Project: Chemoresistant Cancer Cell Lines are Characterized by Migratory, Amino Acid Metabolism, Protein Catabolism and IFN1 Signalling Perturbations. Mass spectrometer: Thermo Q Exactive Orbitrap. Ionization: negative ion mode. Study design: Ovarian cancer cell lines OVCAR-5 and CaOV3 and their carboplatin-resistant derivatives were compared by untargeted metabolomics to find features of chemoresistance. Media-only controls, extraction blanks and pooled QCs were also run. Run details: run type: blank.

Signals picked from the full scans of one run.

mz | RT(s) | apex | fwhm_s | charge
314.7481 | 150 | 2.2e5 | 12 | -
503.5573 | 151 | 2.6e5 | 27 | -
294.7305 | 151 | 2.5e5 | 15 | -
309.1723 | 151 | 2.0e5 | 7 | -
121.9306 | 151 | 1.8e5 | 18 | -
413.6897 | 151 | 1.8e5 | 8 | -
284.2671 | 151 | 1.7e5 | 7 | -
624.3565 | 152 | 2.8e5 | 15 | -
214.8133 | 152 | 1.8e5 | 12 | -
134.8756 | 153 | 2.3e5 | 5 | -
177.0919 | 154 | 1.6e5 | 15 | -
299.7631 | 154 | 1.5e5 | 7 | -
634.3451 | 154 | 3.0e5 | 52 | -
234.7800 | 154 | 2.8e5 | 5 | -
216.8597 | 154 | 2.5e5 | 8 | -
474.6622 | 154 | 2.0e5 | 12 | -
130.9310 | 155 | 2.8e5 | 39 | -
185.1055 | 155 | 2.8e5 | 20 | -
410.5945 | 155 | 1.9e5 | 24 | -
163.8818 | 155 | 1.8e5 | 6 | -
204.8977 | 156 | 2.2e5 | 20 | -
187.8392 | 156 | 2.1e5 | 29 | -
479.6593 | 156 | 1.7e5 | 5 | -
143.9189 | 157 | 1.7e5 | 13 | -
232.7948 | 158 | 2.9e5 | 13 | -
234.7367 | 158 | 2.6e5 | 15 | -
741.4986 | 158 | 2.3e5 | 10 | -
656.4885 | 158 | 1.9e5 | 11 | -
294.7987 | 159 | 3.4e5 | 48 | -
123.8967 | 159 | 2.6e5 | 13 | -
321.7575 | 159 | 2.4e5 | 25 | -
250.0364 | 159 | 2.3e5 | 23 | -
284.8300 | 159 | 1.8e5 | 21 | -
87.0086 | 159 | 1.7e5 | 7 | -
212.8252 | 159 | 1.4e5 | 8 | -
672.4568 | 160 | 2.7e5 | 71 | -
213.8381 | 160 | 2.4e5 | 14 | -
485.5910 | 160 | 2.2e5 | 15 | -
577.5297 | 161 | 1.9e5 | 17 | -
483.5937 | 162 | 2.8e5 | 97 | -
